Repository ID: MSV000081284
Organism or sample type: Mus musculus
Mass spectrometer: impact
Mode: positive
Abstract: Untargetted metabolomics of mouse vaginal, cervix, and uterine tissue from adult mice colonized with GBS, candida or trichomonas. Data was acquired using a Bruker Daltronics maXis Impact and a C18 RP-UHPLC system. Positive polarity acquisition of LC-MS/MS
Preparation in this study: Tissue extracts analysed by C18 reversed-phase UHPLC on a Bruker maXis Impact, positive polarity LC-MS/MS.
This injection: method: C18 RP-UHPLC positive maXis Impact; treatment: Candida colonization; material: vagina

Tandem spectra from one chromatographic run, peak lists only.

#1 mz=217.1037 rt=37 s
84.9593: 0.53
105.0421: 0.25
142.1203: 0.79
148.9426: 0.25
158.9296: 0.41
174.9854: 0.31
176.9391: 0.24
176.9799: 0.27
191.9445: 0.48
194.9448: 0.58
198.9324: 0.62
200.9461: 1.00
209.9538: 0.24
217.1050: 0.96

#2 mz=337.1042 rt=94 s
269.9196: 0.06
272.8857: 0.07
276.9044: 0.31
288.8927: 0.08
290.8959: 0.25
294.9186: 1.00
295.9148: 0.12
296.9185: 0.13
297.9037: 0.06
298.8933: 0.07
299.9005: 0.07
300.9003: 0.06
308.9083: 0.24
309.9010: 0.06
310.9075: 0.08
312.9275: 0.41
313.2029: 0.05
313.9277: 0.07
314.9224: 0.09
317.9347: 0.06
331.2129: 0.07
337.1041: 0.07

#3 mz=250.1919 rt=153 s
84.9578: 0.03
102.0920: 0.03
116.1076: 0.06
123.1203: 0.04
172.9710: 0.06
174.9831: 0.04
191.9424: 0.06
198.9317: 0.09
200.9465: 0.15
201.9476: 0.04
209.9360: 0.02
216.9411: 0.18
230.9274: 0.04
232.9354: 0.03
234.9513: 1.00

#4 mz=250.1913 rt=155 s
102.0900: 0.06
116.1054: 0.03
172.9640: 0.03
174.9850: 0.04
191.9413: 0.04
198.9310: 0.15
200.9461: 0.15
201.9456: 0.04
202.9431: 0.03
203.9397: 0.03
216.9411: 0.11
230.9294: 0.04
232.9354: 0.06
234.9507: 1.00
235.9512: 0.03

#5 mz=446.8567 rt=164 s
110.0735: 0.26
129.1021: 0.39
262.9204: 0.43
263.9152: 0.31
332.8721: 0.35
350.8736: 0.57
359.8786: 0.37
368.8895: 0.47
410.8423: 0.40
414.8655: 0.45
428.8547: 1.00
430.8512: 0.37
446.8614: 0.86

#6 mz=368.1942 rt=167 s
100.9701: 0.03
176.1069: 0.05
193.9463: 0.08
247.9311: 0.04
283.1380: 0.06
290.8947: 0.02
292.9117: 0.02
306.9010: 0.02
327.8797: 0.04
329.8969: 0.03
338.8775: 0.02
350.8673: 0.03
368.1946: 1.00

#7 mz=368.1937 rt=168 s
58.9636: 0.03
129.1022: 0.03
176.1067: 0.09
193.9458: 0.10
194.9444: 0.03
202.9511: 0.03
247.9322: 0.04
259.9180: 0.03
283.1405: 0.07
284.1439: 0.03
299.8964: 0.03
314.8769: 0.03
329.8822: 0.03
354.8800: 0.03
359.8708: 0.03
368.1938: 1.00

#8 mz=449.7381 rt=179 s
70.0655: 0.04
84.0807: 0.02
103.0537: 0.03
120.0806: 1.00
121.0833: 0.13
129.1015: 0.07
130.0866: 0.04
147.1128: 0.08
171.1132: 0.09
181.0981: 0.04
191.1171: 0.11
199.1076: 0.03
207.1130: 0.07
208.1143: 0.02
219.1126: 0.06
230.1485: 0.03
248.1606: 0.13
249.1669: 0.02
282.1443: 0.05
288.1348: 0.03
331.2009: 0.02
349.2086: 0.05
368.8870: 0.02
414.8573: 0.02
428.2514: 0.02
428.8510: 0.02
446.2625: 0.15
447.2664: 0.03

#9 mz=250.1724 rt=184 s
100.0764: 0.09
102.0911: 0.18
123.1119: 0.07
163.9635: 0.05
174.9818: 0.07
184.9661: 0.09
198.1497: 0.06
198.9331: 0.08
200.9473: 0.26
201.9486: 0.06
216.9400: 0.20
230.9347: 0.05
234.9514: 1.00

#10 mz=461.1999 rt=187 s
84.0800: 0.02
110.0731: 0.04
120.0796: 0.03
129.1013: 0.02
136.0750: 0.02
269.1004: 0.02
281.8957: 0.02
299.9068: 0.03
359.8745: 0.02
368.8844: 0.04
428.8517: 0.03
446.8603: 0.05
459.1830: 0.24
461.2000: 1.00

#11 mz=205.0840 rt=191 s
84.9626: 0.02
106.0683: 0.05
122.9714: 0.01
131.0632: 0.08
132.0666: 0.02
138.9658: 0.02
156.9773: 0.04
158.9937: 0.01
163.0362: 0.13
164.0434: 1.00
165.0477: 0.08
166.0408: 0.04
172.9737: 0.01
174.9883: 0.11
184.9711: 0.04
205.0864: 0.02

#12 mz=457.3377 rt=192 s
72.0827: 0.07
74.0630: 0.09
84.0463: 0.12
84.0832: 0.12
101.0734: 0.14
102.0928: 0.07
110.0733: 0.99
120.0831: 0.58
129.1050: 0.10
130.0879: 0.16
136.0784: 1.00
137.0812: 0.12
147.1163: 0.12
162.1057: 0.09
166.0645: 0.16
174.0943: 0.08
192.1074: 0.11
195.0924: 0.08
207.1296: 0.21
212.1212: 0.09
235.1242: 0.27
237.1288: 0.43
257.1456: 0.14
282.1284: 0.08
283.1506: 0.10
285.1402: 0.13
362.1760: 0.07
400.1688: 0.13

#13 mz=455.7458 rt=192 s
70.0689: 0.12
74.0645: 0.09
84.0476: 0.11
84.0841: 0.12
101.0739: 0.13
110.0756: 0.96
120.0859: 0.58
129.1071: 0.12
130.0908: 0.15
136.0808: 1.00
147.1191: 0.13
162.1073: 0.08
166.0680: 0.12
174.0979: 0.08
193.1090: 0.10
195.0975: 0.10
207.1328: 0.16
212.1251: 0.09
225.1067: 0.11
235.1276: 0.27
237.1337: 0.36
238.1388: 0.07
246.1896: 0.07
257.1502: 0.15
282.1320: 0.11
283.1538: 0.10
285.1450: 0.13
400.1795: 0.13

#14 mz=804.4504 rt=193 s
72.0841: 0.16
84.0841: 0.10
86.1009: 0.31
102.0587: 0.07
110.0752: 0.10
129.1075: 0.54
130.1082: 0.07
145.0666: 0.08
159.0981: 0.19
175.1257: 0.20
185.1725: 1.00
186.1323: 0.11
186.1747: 0.11
202.0917: 0.07
213.1683: 0.35
226.1298: 0.08
244.1420: 0.09
389.1459: 0.07
488.2997: 0.11
517.2505: 0.08
651.8391: 0.07
745.4191: 0.18
746.4174: 0.11
751.4166: 0.11
751.6594: 0.08
779.6873: 0.06
779.9442: 0.06
804.4517: 0.81

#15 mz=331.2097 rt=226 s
260.9162: 0.03
290.8969: 0.03
299.9073: 0.04
300.9022: 0.03
319.0963: 0.04
329.1953: 0.10
331.2084: 1.00

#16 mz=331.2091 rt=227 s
202.1080: 0.04
269.9195: 0.03
290.8985: 0.07
291.8943: 0.04
297.9009: 0.03
299.9020: 0.03
308.9093: 0.03
329.1959: 0.13
331.2086: 1.00

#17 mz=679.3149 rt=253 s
84.0792: 0.02
86.0963: 0.05
120.0817: 0.04
129.1001: 0.06
169.0969: 0.02
500.7919: 0.02
609.7481: 0.02
679.3155: 1.00

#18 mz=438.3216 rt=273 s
111.0426: 0.04
123.1160: 0.04
152.1519: 0.03
195.1372: 0.13
292.9014: 0.04
298.2011: 0.40
299.2016: 0.08
338.2346: 1.00
339.2364: 0.27
342.8588: 0.05
350.8710: 0.05
360.8654: 0.04
364.2546: 0.03
368.8853: 0.12
378.8712: 0.12
379.8672: 0.04
396.8740: 0.08
438.3236: 0.75

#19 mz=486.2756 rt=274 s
262.9172: 0.05
292.9045: 0.06
332.8674: 0.09
350.8716: 0.12
368.8882: 0.45
369.8883: 0.06
386.8933: 0.12
390.8481: 0.04
392.8304: 0.06
410.8430: 0.17
411.8385: 0.05
428.8525: 0.62
429.8574: 0.12
430.8548: 0.09
446.8634: 0.48
447.8672: 0.10
448.8557: 0.06
464.8778: 0.09
484.2480: 0.10
486.2751: 1.00

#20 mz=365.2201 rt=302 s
149.0206: 0.05
193.9468: 0.11
195.1163: 0.14
363.2014: 0.06
365.2197: 1.00

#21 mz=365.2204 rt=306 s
171.1149: 0.06
230.9286: 0.06
282.1860: 0.05
363.2062: 0.19
365.2196: 1.00

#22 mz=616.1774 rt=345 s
498.1525: 0.01
555.1712: 0.02
556.1760: 0.01
557.1643: 0.25
558.1666: 0.10
559.1692: 0.02
614.1807: 0.06
616.1777: 1.00

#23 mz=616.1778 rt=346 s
437.1943: 0.01
498.1465: 0.01
540.0040: 0.01
543.1476: 0.01
555.1697: 0.02
556.1689: 0.01
557.1641: 0.33
558.1669: 0.13
559.1688: 0.03
614.1823: 0.07
616.1777: 1.00

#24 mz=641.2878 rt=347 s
119.0854: 0.42
120.0877: 0.05
144.0259: 0.03
153.0304: 0.05
161.0961: 0.04
166.0390: 0.24
169.0529: 0.05
175.0434: 0.24
184.0502: 0.03
211.0634: 0.05
220.0688: 0.04
233.0755: 0.78
234.0766: 0.06
236.0877: 0.11
242.0807: 0.18
245.0918: 0.05
254.0987: 0.05
300.1123: 1.00
301.1151: 0.11
367.1491: 0.49
367.6507: 0.21
368.1511: 0.08
391.1053: 0.06
434.1860: 0.12
434.6847: 0.05
437.1917: 0.07
471.1677: 0.10
489.1834: 0.03

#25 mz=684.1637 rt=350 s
498.1564: 0.05
499.1522: 0.05
521.1400: 0.37
522.1431: 0.18
523.1437: 0.05
539.1544: 0.09
540.1526: 0.06
579.1501: 0.08
581.1440: 0.05
592.1702: 0.05
593.1796: 0.06
594.1716: 0.52
595.1749: 0.23
612.1872: 0.15
616.1682: 0.06
638.1591: 0.07
639.1565: 0.05
654.1795: 0.05
656.1688: 1.00
657.1776: 0.30
658.1741: 0.10
680.4723: 0.07
681.4619: 0.07

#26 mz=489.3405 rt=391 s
269.2474: 0.01
353.2007: 0.01
368.8841: 0.01
383.1580: 0.03
401.1640: 0.04
402.1748: 0.01
419.1765: 0.17
420.1793: 0.04
421.1760: 0.02
428.8490: 0.02
437.1872: 0.10
438.1919: 0.03
439.1924: 0.01
442.1954: 0.01
446.8604: 0.02
489.3402: 1.00

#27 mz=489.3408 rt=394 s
332.8617: 0.01
365.1467: 0.01
368.8868: 0.01
383.1519: 0.02
401.1675: 0.04
419.1769: 0.12
420.1876: 0.02
421.1761: 0.01
423.1681: 0.01
428.8547: 0.02
437.1862: 0.11
438.1908: 0.02
439.1880: 0.01
442.1834: 0.01
446.8600: 0.01
448.8536: 0.01
489.3398: 1.00

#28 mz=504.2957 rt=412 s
102.0898: 0.07
146.9673: 0.02
206.0685: 0.02
222.0376: 0.02
268.0172: 0.02
283.2632: 1.00
284.2669: 0.26
285.2708: 0.05
299.9022: 0.03
380.3163: 0.06
433.1950: 0.02
504.2979: 0.26

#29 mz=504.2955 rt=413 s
102.0918: 0.22
206.0686: 0.06
222.0349: 0.04
283.2629: 1.00
284.2667: 0.23
329.8870: 0.07
380.3145: 0.10
473.1969: 0.10
504.2995: 0.29

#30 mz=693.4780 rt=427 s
184.0735: 0.27
458.8292: 0.03
693.4771: 1.00

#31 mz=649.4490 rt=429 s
184.0731: 0.17
590.1562: 0.02
603.1649: 0.03
618.1459: 0.02
618.1977: 0.03
629.1722: 0.02
633.1780: 0.03
647.1926: 0.06
647.6924: 0.09
649.4506: 1.00

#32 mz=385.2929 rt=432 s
86.0970: 0.04
283.2631: 0.18
284.2653: 0.05
303.1825: 0.03
337.2035: 0.08
369.2089: 0.03
385.2932: 1.00

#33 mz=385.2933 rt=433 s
283.2626: 0.14
284.2653: 0.05
337.2017: 0.07
355.2232: 0.05
369.2084: 0.09
373.2228: 0.07
385.2928: 1.00

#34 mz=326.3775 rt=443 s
186.2200: 0.24
326.3789: 1.00

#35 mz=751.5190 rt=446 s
146.9812: 0.03
184.0721: 0.09
385.2782: 0.06
569.4589: 0.02
751.5179: 1.00

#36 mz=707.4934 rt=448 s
184.0725: 0.17
311.2961: 0.18
312.2952: 0.03
424.3062: 0.02
504.2646: 0.08
505.2753: 0.02
522.2382: 0.01
522.2780: 0.02
628.2491: 0.09
646.2570: 0.04
707.4913: 1.00

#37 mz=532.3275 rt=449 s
102.0917: 0.14
142.0838: 0.01
146.9714: 0.01
222.0393: 0.02
311.2945: 1.00
312.2986: 0.21
313.3016: 0.03
408.3444: 0.07
409.3487: 0.02
532.3282: 0.36

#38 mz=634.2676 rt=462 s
142.9395: 0.07
184.0736: 0.10
204.0298: 0.14
308.0098: 0.06
311.2942: 1.00
312.2981: 0.14
313.3018: 0.05
368.3528: 0.14
510.2823: 0.33
511.2906: 0.07
634.2655: 0.38

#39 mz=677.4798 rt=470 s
184.0737: 0.14
677.4813: 1.00

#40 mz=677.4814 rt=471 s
184.0723: 0.34
677.4807: 1.00

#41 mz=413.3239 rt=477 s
184.0702: 0.02
216.9785: 0.02
264.2705: 0.02
311.2952: 0.15
312.2953: 0.04
331.2151: 0.02
343.1918: 0.02
362.2645: 0.06
371.2643: 0.04
371.7674: 0.04
386.8934: 0.02
413.3244: 1.00

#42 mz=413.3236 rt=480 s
180.9566: 0.05
198.9660: 0.03
258.0399: 0.05
264.2678: 0.04
311.2947: 0.37
312.3004: 0.09
354.8758: 0.04
362.2598: 0.06
362.7613: 0.03
363.2596: 0.03
371.2674: 0.07
371.7765: 0.03
413.3225: 1.00

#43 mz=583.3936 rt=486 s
184.0705: 0.04
280.9173: 0.03
519.2657: 0.05
558.0118: 0.03
583.3964: 1.00

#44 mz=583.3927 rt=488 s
184.0746: 0.04
402.8503: 0.04
519.2568: 0.07
558.0096: 0.06
581.2935: 0.04
583.3931: 1.00

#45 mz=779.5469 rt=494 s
86.0949: 0.03
125.0004: 0.03
146.9816: 0.15
184.0732: 1.00
185.0736: 0.04
262.0515: 0.02
573.4893: 0.06
574.4819: 0.02
595.4702: 0.10
596.4246: 0.02
596.4737: 0.04
719.4563: 0.08
720.4643: 0.02
721.4783: 0.01
779.5483: 0.28

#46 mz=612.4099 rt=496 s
255.2325: 0.10
256.2370: 0.05
283.2644: 0.14
284.2605: 0.04
612.4148: 1.00

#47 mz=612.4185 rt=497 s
184.0733: 0.05
255.2337: 0.11
264.2751: 0.03
283.2636: 0.10
612.4137: 1.00

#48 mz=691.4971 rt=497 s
184.0728: 0.33
549.4867: 0.05
679.4706: 0.03
691.4975: 1.00

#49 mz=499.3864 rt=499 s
158.9643: 0.10
184.0721: 0.08
198.9711: 0.06
216.9770: 0.12
248.1455: 0.06
258.0397: 0.08
264.2662: 0.16
362.2641: 0.15
362.7658: 0.11
371.2636: 0.53
371.7693: 0.16
372.2676: 0.09
380.2730: 0.19
436.2193: 0.06
441.2177: 0.20
442.2249: 0.06
497.2773: 1.00

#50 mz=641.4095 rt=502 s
89.0615: 0.01
184.0715: 0.02
283.2660: 0.02
505.2706: 0.05
559.4172: 0.02
560.3540: 0.01
638.4010: 0.02
639.3274: 0.03
639.3917: 0.24
641.4084: 1.00

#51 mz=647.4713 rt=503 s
184.0753: 0.09
301.2092: 0.04
362.2297: 0.04
362.2658: 0.05
371.2635: 0.23
371.7667: 0.12
372.2722: 0.03
380.2737: 0.04
389.2758: 0.05
519.2573: 0.06
612.4150: 0.03
644.4143: 0.05
645.4561: 0.04
647.4714: 1.00
